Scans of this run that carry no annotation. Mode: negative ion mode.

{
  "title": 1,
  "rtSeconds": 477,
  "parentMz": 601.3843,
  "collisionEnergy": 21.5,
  "ms2": [[112.9842,6],[163.0325,100],[601.3782,4]]
}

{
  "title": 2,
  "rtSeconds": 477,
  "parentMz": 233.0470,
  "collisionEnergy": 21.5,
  "ms2": [[83.0487,4],[112.1448,3],[163.0322,5],[233.0469,100]]
}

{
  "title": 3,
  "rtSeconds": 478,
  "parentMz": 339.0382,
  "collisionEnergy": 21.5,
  "ms2": [[61.0132,2],[87.9156,2],[90.9143,2],[107.8511,2],[147.8923,2],[163.0318,3],[163.1115,12],[164.1599,2],[176.0041,32],[177.0116,19],[248.8255,25],[321.2078,6],[339.0382,100]]
}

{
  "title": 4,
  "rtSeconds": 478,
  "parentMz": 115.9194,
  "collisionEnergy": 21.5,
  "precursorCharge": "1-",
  "ms2": [[99.9243,11],[115.9194,100]]
}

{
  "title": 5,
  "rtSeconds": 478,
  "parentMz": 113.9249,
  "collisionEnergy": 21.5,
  "ms2": [[59.0487,1],[68.9943,21],[69.9976,21],[97.9299,12],[113.9249,100]]
}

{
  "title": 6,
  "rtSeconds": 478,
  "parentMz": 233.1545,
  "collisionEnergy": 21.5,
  "ms2": [[50.8960,1],[83.0487,1],[163.0325,1],[233.1543,100]]
}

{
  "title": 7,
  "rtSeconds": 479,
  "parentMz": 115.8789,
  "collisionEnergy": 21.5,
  "ms2": [[99.9243,100],[115.8787,6]]
}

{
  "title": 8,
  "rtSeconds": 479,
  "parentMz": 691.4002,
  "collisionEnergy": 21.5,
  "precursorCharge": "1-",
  "ms2": [[115.9190,6],[158.9738,8],[163.0328,9],[238.7634,5],[287.1217,9],[333.2156,5],[370.3778,5],[389.1576,8],[407.1618,6],[435.4826,5],[525.0385,6],[645.3944,100]]
}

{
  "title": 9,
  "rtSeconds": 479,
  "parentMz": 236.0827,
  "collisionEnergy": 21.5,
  "ms2": [[62.0243,11],[69.0435,10],[91.9301,30],[102.1082,12],[103.9187,65],[120.1275,12],[145.9297,23],[174.0088,34],[176.0246,77],[178.0401,100],[190.9288,19],[236.0833,28]]
}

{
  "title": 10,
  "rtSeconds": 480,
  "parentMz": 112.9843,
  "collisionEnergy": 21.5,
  "ms2": [[68.9943,100],[112.9842,10]]
}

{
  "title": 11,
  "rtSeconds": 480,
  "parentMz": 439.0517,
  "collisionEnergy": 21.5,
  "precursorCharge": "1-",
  "ms2": [[68.9943,7],[112.9843,79],[162.0246,2],[163.0330,4],[325.0589,100]]
}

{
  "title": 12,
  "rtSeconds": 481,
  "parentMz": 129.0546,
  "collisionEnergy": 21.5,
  "ms2": [[62.9159,16],[71.0917,82],[84.9371,20],[84.9836,46],[85.0281,35],[99.0488,18],[99.9243,100],[101.1054,17]]
}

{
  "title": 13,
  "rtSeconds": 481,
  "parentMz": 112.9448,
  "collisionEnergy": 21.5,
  "ms2": [[68.9943,100]]
}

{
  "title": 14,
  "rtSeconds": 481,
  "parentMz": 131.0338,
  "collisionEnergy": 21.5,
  "ms2": [[52.9661,3],[56.0627,2],[59.0168,2],[69.0331,3],[69.0776,53],[69.0817,10],[85.0643,8],[87.0438,15],[98.9376,6],[99.9244,26],[109.9615,3],[113.9249,100],[131.0341,7]]
}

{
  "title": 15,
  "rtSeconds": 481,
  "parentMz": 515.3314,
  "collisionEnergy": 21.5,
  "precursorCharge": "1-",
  "ms2": [[97.0043,1],[100.9859,1],[112.9842,8],[126.8526,1],[147.0554,5],[162.0242,2],[163.0326,33],[250.9476,1],[282.8651,2],[305.8809,2],[371.9152,1],[487.3352,13],[515.3311,100]]
}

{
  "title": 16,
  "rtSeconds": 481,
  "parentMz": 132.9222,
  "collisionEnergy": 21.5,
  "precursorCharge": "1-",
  "ms2": [[100.9323,10],[115.9194,100],[116.9196,4],[132.9221,18]]
}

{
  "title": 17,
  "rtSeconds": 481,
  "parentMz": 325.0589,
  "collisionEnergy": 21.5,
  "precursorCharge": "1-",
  "ms2": [[161.0166,1],[162.0247,30],[163.0325,17],[325.0588,100]]
}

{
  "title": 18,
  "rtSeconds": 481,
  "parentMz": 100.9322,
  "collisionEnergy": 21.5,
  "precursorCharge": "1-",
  "ms2": [[99.9243,24],[100.8998,1],[100.9247,21],[100.9322,100],[100.9676,1]]
}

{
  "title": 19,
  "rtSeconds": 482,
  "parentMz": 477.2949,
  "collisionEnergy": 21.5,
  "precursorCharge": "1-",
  "ms2": [[163.0325,100],[477.2932,3]]
}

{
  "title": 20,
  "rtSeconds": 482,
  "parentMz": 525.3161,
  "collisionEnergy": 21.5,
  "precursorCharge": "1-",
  "ms2": [[162.0244,7],[163.0325,100],[243.0956,3],[253.2172,6],[271.0915,16]]
}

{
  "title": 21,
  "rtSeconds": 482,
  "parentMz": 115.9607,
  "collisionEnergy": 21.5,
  "ms2": [[70.6905,12],[99.9243,100],[115.9605,5]]
}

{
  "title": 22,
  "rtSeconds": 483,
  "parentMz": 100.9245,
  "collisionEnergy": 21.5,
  "ms2": [[70.9486,4],[70.9529,3],[100.9247,100]]
}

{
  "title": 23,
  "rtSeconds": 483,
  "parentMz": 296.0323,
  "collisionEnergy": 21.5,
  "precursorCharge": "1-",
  "ms2": [[96.8967,1],[149.9366,1],[218.9796,1],[296.0321,100]]
}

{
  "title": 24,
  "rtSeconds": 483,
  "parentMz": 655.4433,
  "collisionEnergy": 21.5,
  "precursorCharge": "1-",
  "ms2": [[91.0204,2],[111.0798,2],[125.0960,2],[158.9746,2],[163.0327,5],[173.0814,3],[187.0973,5],[219.0587,3],[229.1094,2],[243.1230,2],[255.2334,3],[317.1331,6],[317.1678,2],[339.2337,6],[417.2132,9],[485.3510,9],[499.3644,8],[655.4438,100]]
}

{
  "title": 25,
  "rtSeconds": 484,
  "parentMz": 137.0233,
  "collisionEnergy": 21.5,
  "ms2": [[72.0390,6],[80.0435,7],[93.0331,100],[137.0232,99]]
}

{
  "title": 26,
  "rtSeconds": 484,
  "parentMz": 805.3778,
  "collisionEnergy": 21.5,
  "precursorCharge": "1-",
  "ms2": [[100.9322,16],[115.9193,37],[116.9268,2],[156.9802,3],[158.9744,100],[163.0334,3],[165.0399,3],[223.0274,4],[239.0596,3],[659.2161,2]]
}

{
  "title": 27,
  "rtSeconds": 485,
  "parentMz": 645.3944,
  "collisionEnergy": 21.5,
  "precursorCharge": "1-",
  "ms2": [[147.0558,5],[158.9739,1],[162.0256,1],[163.0326,21],[165.0277,1],[171.1021,1],[219.0576,1],[255.2329,3],[287.1225,15],[305.1328,2],[333.1278,8],[361.1587,3],[379.1682,1],[389.1543,16],[407.1649,12],[617.3987,3],[621.0540,1],[645.3945,100]]
}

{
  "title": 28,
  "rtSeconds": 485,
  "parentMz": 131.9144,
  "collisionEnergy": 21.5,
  "ms2": [[99.9244,6],[100.9322,6],[115.9194,100]]
}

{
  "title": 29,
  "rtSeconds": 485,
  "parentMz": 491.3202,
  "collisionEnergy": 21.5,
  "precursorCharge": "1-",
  "ms2": [[70.9869,3],[96.9587,1],[113.8856,1],[163.0323,2],[192.9277,1],[193.9251,1],[298.8679,1],[491.3199,100]]
}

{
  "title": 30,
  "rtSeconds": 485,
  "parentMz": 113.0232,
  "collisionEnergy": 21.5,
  "ms2": [[68.9942,100]]
}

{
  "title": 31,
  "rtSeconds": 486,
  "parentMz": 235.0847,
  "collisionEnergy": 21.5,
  "ms2": [[90.9321,71],[102.9321,37],[103.9189,57],[106.9269,39],[145.0154,100],[146.9584,65],[152.8225,35],[173.0116,48],[188.1394,37],[193.0075,43]]
}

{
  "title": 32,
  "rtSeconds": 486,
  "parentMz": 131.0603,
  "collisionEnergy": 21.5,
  "ms2": [[85.0643,3],[87.0438,8],[98.9382,3],[99.9244,17],[113.9249,65],[131.0603,100]]
}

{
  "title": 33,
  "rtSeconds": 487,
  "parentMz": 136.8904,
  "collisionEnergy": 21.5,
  "ms2": [[93.0331,29],[131.0673,2],[136.8905,100]]
}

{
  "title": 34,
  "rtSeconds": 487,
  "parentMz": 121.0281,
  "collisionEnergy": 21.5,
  "ms2": [[70.9660,10],[94.0285,4],[121.0282,100]]
}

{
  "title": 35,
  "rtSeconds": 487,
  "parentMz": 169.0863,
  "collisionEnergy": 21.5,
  "ms2": [[97.0645,13],[98.9259,10],[115.9700,9],[125.0958,100],[169.0860,36]]
}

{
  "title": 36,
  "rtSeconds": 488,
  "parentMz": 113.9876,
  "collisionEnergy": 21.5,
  "ms2": [[68.9942,100],[69.9976,80],[97.9300,46],[113.9875,14]]
}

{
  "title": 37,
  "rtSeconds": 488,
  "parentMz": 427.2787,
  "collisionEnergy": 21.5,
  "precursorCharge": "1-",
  "ms2": [[56.0831,1],[147.0551,5],[162.0261,3],[163.0325,29],[163.1179,1],[238.0052,1],[261.9518,2],[263.9472,2],[267.8896,1],[357.0757,1],[382.9928,1],[383.9918,2],[399.2839,19],[427.2787,100]]
}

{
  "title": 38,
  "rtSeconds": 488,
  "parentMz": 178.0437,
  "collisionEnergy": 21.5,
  "ms2": [[84.9893,3],[91.9300,2],[92.9718,2],[134.8738,12],[134.9864,5],[146.0473,8],[151.9006,2],[161.8883,5],[162.0247,71],[162.8867,3],[178.0434,100]]
}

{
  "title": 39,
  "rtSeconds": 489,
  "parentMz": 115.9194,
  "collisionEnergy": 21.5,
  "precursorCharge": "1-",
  "ms2": [[99.9243,12],[115.9193,100]]
}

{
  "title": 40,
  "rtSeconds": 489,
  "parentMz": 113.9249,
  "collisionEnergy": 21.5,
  "ms2": [[59.0487,1],[68.9943,23],[69.9976,19],[97.9300,10],[104.8558,1],[113.9249,100]]
}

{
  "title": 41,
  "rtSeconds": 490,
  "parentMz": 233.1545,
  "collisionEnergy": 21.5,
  "ms2": [[70.0425,1],[75.0676,1],[83.0488,1],[163.0323,1],[188.9407,1],[233.1542,100]]
}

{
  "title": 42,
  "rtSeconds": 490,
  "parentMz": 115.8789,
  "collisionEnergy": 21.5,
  "ms2": [[99.9243,100]]
}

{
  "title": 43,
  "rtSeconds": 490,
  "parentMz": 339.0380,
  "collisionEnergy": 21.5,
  "ms2": [[163.0328,3],[163.1124,8],[176.0041,30],[177.0115,15],[235.2971,2],[248.8260,24],[321.2077,5],[339.0381,100]]
}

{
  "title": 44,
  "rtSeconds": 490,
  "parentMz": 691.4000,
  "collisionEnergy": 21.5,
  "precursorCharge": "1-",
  "ms2": [[63.0183,3],[163.0327,19],[287.1251,5],[389.1508,5],[407.1650,5],[645.3940,100]]
}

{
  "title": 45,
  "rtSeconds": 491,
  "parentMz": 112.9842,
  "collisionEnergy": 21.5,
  "ms2": [[68.9942,100],[112.9843,10]]
}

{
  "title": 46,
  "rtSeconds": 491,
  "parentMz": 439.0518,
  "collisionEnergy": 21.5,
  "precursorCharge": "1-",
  "ms2": [[68.9942,8],[112.9842,76],[162.0245,5],[163.0329,3],[325.0588,100]]
}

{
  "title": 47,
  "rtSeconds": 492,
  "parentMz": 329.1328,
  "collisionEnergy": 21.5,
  "ms2": [[84.8897,3],[144.9223,4],[163.0325,100],[194.9681,3],[232.0983,3],[329.1319,5]]
}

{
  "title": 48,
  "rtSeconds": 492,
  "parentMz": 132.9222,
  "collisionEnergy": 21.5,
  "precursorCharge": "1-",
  "ms2": [[100.9321,8],[115.9194,100],[116.9197,4],[132.9222,19]]
}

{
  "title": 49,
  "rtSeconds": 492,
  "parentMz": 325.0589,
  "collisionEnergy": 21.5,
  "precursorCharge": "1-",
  "ms2": [[161.0170,1],[162.0247,31],[163.0325,15],[325.0589,100]]
}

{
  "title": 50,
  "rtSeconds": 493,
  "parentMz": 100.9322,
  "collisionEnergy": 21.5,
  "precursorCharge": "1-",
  "ms2": [[99.9244,23],[100.8971,1],[100.9247,21],[100.9322,100],[100.9648,1]]
}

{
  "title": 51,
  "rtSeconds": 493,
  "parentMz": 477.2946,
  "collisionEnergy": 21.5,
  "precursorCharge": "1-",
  "ms2": [[71.0920,6],[163.0326,100],[477.2933,4]]
}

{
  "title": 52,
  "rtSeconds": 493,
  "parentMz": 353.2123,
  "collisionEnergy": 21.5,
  "ms2": [[92.8640,3],[205.0077,3],[348.4325,3],[353.2126,100]]
}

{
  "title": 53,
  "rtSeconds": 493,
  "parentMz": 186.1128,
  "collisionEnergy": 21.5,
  "ms2": [[59.0122,5],[71.0168,18],[71.0207,7],[88.9875,4],[98.9311,4],[99.9247,6],[125.0959,52],[142.8974,10],[158.8920,19],[186.1128,100]]
}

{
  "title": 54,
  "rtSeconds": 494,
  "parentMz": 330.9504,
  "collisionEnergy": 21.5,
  "ms2": [[73.9733,2],[77.9330,2],[130.9762,2],[146.8726,3],[150.1035,3],[163.0319,9],[164.0360,4],[165.0289,3],[223.8152,3],[240.8251,35],[311.9875,3],[330.9499,100]]
}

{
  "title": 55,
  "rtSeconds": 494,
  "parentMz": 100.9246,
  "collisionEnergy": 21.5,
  "ms2": [[99.9244,27],[100.9022,1],[100.9247,22],[100.9322,100],[100.9661,1]]
}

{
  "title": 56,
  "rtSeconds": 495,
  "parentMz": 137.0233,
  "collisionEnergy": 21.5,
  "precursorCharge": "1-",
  "ms2": [[55.0036,6],[93.0331,100],[114.1302,6],[137.0232,91]]
}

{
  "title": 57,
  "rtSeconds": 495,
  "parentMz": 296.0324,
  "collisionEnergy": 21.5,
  "ms2": [[71.9971,1],[95.9698,1],[99.1133,1],[209.1071,1],[241.2828,1],[278.2214,1],[296.0321,100]]
}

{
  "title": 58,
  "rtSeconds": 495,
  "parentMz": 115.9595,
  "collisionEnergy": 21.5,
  "ms2": [[70.6249,15],[99.9243,100]]
}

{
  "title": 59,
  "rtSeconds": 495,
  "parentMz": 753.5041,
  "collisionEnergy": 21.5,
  "ms2": [[115.9193,2],[158.9744,8],[163.0325,100],[753.5042,5]]
}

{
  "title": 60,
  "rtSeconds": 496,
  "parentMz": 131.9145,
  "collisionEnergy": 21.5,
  "ms2": [[99.9243,7],[100.9322,7],[115.9194,100]]
}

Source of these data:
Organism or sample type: Solanum lycopersicum
Mass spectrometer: Thermo Q Exactive Plus Orbitrap
Study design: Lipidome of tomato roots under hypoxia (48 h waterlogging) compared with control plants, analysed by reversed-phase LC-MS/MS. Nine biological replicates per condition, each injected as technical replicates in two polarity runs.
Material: roots
Extract: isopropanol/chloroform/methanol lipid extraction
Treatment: control (no waterlogging)
Strain: Moneymaker
Method: C30 reversed phase, negative mode
Data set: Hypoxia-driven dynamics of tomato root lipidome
